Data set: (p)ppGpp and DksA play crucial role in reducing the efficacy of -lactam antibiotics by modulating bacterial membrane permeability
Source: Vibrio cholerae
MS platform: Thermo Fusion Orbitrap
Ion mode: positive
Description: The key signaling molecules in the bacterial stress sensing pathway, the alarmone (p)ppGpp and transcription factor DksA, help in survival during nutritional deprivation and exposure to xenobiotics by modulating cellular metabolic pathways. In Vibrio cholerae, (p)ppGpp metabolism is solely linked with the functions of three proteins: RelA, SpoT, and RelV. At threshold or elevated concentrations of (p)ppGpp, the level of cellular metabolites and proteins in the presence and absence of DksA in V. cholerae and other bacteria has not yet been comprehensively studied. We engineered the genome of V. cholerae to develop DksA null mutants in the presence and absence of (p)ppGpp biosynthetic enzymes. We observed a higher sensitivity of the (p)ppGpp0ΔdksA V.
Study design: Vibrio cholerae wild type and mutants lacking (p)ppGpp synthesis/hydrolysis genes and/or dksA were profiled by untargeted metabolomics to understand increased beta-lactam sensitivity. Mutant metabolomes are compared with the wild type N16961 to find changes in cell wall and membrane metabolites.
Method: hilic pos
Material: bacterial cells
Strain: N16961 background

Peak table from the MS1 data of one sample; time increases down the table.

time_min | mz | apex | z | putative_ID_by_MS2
7.39 | 673.954 | 3.5e5 | - |
7.39 | 527.490 | 3.4e5 | - |
7.39 | 747.001 | 3.4e5 | - |
7.39 | 743.976 | 3.4e5 | - |
7.39 | 568.491 | 3.2e5 | - |
7.39 | 714.956 | 3.1e5 | - |
7.39 | 755.957 | 3.0e5 | - |
7.39 | 472.997 | 2.8e5 | - |
7.39 | 540.948 | 2.7e5 | 1 |
7.39 | 606.956 | 2.7e5 | - |
7.39 | 688.959 | 2.5e5 | - |
7.39 | 612.985 | 2.4e5 | 1 |
7.39 | 560.982 | 2.4e5 | - |
7.39 | 796.959 | 2.2e5 | - |
7.39 | 468.946 | 2.2e5 | - |
7.39 | 458.945 | 2.1e5 | - |
7.39 | 390.994 | 2.0e5 | - |
7.39 | 829.004 | 2.0e5 | - |
7.39 | 770.962 | 1.8e5 | - |
7.39 | 601.984 | 1.8e5 | - |
7.39 | 694.988 | 1.8e5 | - |
7.39 | 890.942 | 1.7e5 | - |
7.39 | 852.965 | 1.7e5 | - |
7.39 | 654.967 | 1.7e5 | - |
7.39 | 572.964 | 1.6e5 | - |
7.39 | 518.966 | 1.6e5 | - |
7.39 | 546.956 | 1.6e5 | - |
7.39 | 326.957 | 1.5e5 | - |
7.39 | 786.957 | 1.5e5 | 1 |
7.39 | 534.975 | 1.5e5 | - |
7.39 | 621.474 | 1.5e5 | - |
7.39 | 490.962 | 1.4e5 | - |
7.39 | 736.970 | 1.3e5 | - |
7.39 | 660.965 | 1.3e5 | - |
7.39 | 613.964 | 1.2e5 | - |
7.39 | 718.949 | 1.2e5 | - |
7.39 | 246.951 | 1.2e5 | - |
7.39 | 950.964 | 1.1e5 | - |
7.39 | 628.959 | 1.1e5 | - |
7.39 | 738.917 | 1.1e5 | - |
7.39 | 587.957 | 1.0e5 | - |
7.39 | 776.991 | 9.2e4 | - |
7.39 | 734.923 | 9.2e4 | - |
7.39 | 592.453 | 9.0e4 | - |
7.39 | 681.941 | 8.6e4 | - |
7.39 | 972.946 | 8.3e4 | - |
7.39 | 800.953 | 8.1e4 | - |
7.39 | 750.897 | 8.0e4 | - |
7.39 | 505.954 | 7.5e4 | - |
7.39 | 640.939 | 7.5e4 | - |
7.39 | 517.935 | 7.5e4 | - |
7.39 | 558.936 | 7.4e4 | - |
7.42 | 284.972 | 3.1e6 | 1 |
7.42 | 366.975 | 1.6e6 | 1 |
7.42 | 448.978 | 9.8e5 | 1 |
7.42 | 308.934 | 4.5e5 | - |
7.42 | 390.937 | 3.1e5 | - |
7.42 | 270.957 | 2.8e5 | - |
7.42 | 554.943 | 2.3e5 | - |
7.42 | 472.940 | 1.9e5 | - |
7.42 | 636.946 | 1.5e5 | - |
7.42 | 350.918 | 1.2e5 | - |
7.42 | 352.960 | 1.1e5 | - |
7.42 | 728.915 | 9.9e4 | - |
7.42 | 434.963 | 9.6e4 | - |
7.42 | 646.913 | 8.8e4 | - |
7.42 | 574.911 | 8.0e4 | - |
7.42 | 542.927 | 7.5e4 | - |
7.44 | 202.969 | 1.4e6 | 1 |
7.44 | 242.962 | 4.8e5 | - |
7.44 | 234.918 | 3.7e5 | - |
7.44 | 274.910 | 1.8e5 | - |
7.44 | 266.923 | 1.7e5 | - |
7.44 | 300.946 | 1.3e5 | - |
7.44 | 318.900 | 9.6e4 | - |
7.44 | 382.949 | 8.0e4 | - |
7.44 | 400.903 | 7.8e4 | - |
7.47 | 144.928 | 9.3e5 | - |
7.47 | 168.946 | 2.3e5 | - |
7.47 | 250.892 | 1.7e5 | - |
7.47 | 218.943 | 1.5e5 | - |
7.47 | 226.905 | 8.7e4 | - |
7.47 | 290.884 | 7.7e4 | - |
7.50 | 184.920 | 1.0e5 | - |
7.56 | 136.940 | 1.4e5 | - |
7.59 | 160.901 | 2.9e5 | - |
7.83 | 203.223 | 7.7e4 | - | Spermine, C10H26N4 [M+H]+
8.01 | 72.081 | 1.7e5 | - |
8.12 | 89.107 | 1.3e5 | - | C4H12N2 [M+H]+
8.54 | 147.113 | 8.5e4 | 1 |
8.63 | 175.119 | 8.2e4 | 1 | Arginine, C6H14N4O2 [M+H]+
9.87 | 135.102 | 1.3e5 | - |
10.25 | 121.086 | 9.2e4 | - |
10.37 | 117.091 | 8.5e4 | - |
10.64 | 176.875 | 2.3e5 | - |
10.64 | 122.081 | 7.4e4 | - |
10.84 | 163.133 | 8.5e4 | - |
10.96 | 114.092 | 8.6e5 | - | C6H12NO+
11.41 | 176.875 | 2.3e5 | - |
12.06 | 203.223 | 7.4e4 | - | Spermine, C10H26N4 [M+H]+
13.57 | 140.002 | 1.2e5 | - |
16.44 | 419.316 | 1.1e5 | - | C26H43O4+
16.53 | 200.023 | 8.3e4 | - |
16.56 | 163.133 | 9.5e4 | - |
17.71 | 464.143 | 2.6e5 | - |
17.89 | 199.169 | 8.0e4 | - |
17.92 | 139.112 | 1.5e5 | - | Isophorone, C9H14O [M+H]+
18.21 | 462.147 | 1.3e6 | - |
18.27 | 445.120 | 1.1e5 | - |
18.30 | 463.146 | 3.7e5 | - |
18.30 | 304.248 | 1.1e5 | - | C16H30O4 [M+NH4]+
18.57 | 287.222 | 7.7e4 | - |
18.95 | 122.081 | 1.1e5 | - |
19.55 | 276.196 | 1.0e5 | 1 |
19.57 | 658.510 | 8.8e4 | 1 |
19.60 | 482.405 | 1.6e5 | 1 | C25H56NO7+
19.60 | 526.431 | 1.5e5 | 1 | C27H60NO8+
19.60 | 570.458 | 1.4e5 | 1 | C29H64NO9+
19.60 | 438.379 | 1.1e5 | 1 |
19.60 | 614.484 | 1.1e5 | 1 |
19.60 | 540.447 | 8.9e4 | 1 | C28H62NO8+
19.60 | 512.416 | 8.9e4 | 1 | C26H58NO8+
19.60 | 468.390 | 8.5e4 | 1 |
19.60 | 496.421 | 7.9e4 | 1 |
19.60 | 556.442 | 7.4e4 | 1 |
19.63 | 279.159 | 3.7e5 | 1 | C16H23O4+
19.63 | 149.023 | 1.8e5 | 1 |
19.63 | 317.115 | 1.0e5 | 1 |
19.66 | 297.058 | 5.6e5 | 1 |
19.66 | 116.053 | 1.9e5 | - | C5H10NS+
19.69 | 391.284 | 1.3e5 | 1 |
19.69 | 371.316 | 1.3e5 | 1 | C22H43O4+
19.69 | 356.352 | 7.9e4 | 1 | C22H46NO2+
19.84 | 181.170 | 8.5e4 | 1 |
19.93 | 195.186 | 8.4e4 | 1 |
19.96 | 680.480 | 2.0e5 | 1 |
19.96 | 663.454 | 7.7e4 | 1 |
19.99 | 532.439 | 2.5e5 | 1 |
20.02 | 553.369 | 1.6e5 | 1 |
20.29 | 242.284 | 1.5e6 | 1 | Tetrabutylammonium, C16H36N [M]+
20.37 | 94.930 | 8.5e4 | - |
20.85 | 130.159 | 9.7e4 | - |
21.38 | 176.875 | 8.3e4 | - |
21.68 | 143.118 | 8.7e4 | 1 | C7H15N2O+
21.94 | 473.265 | 7.6e4 | 1 |
22.59 | 473.265 | 2.9e5 | 1 |
22.59 | 393.286 | 2.4e5 | 1 |
22.59 | 432.238 | 2.1e5 | 1 |
22.59 | 453.168 | 1.6e5 | 1 |
22.59 | 415.212 | 1.1e5 | 1 |
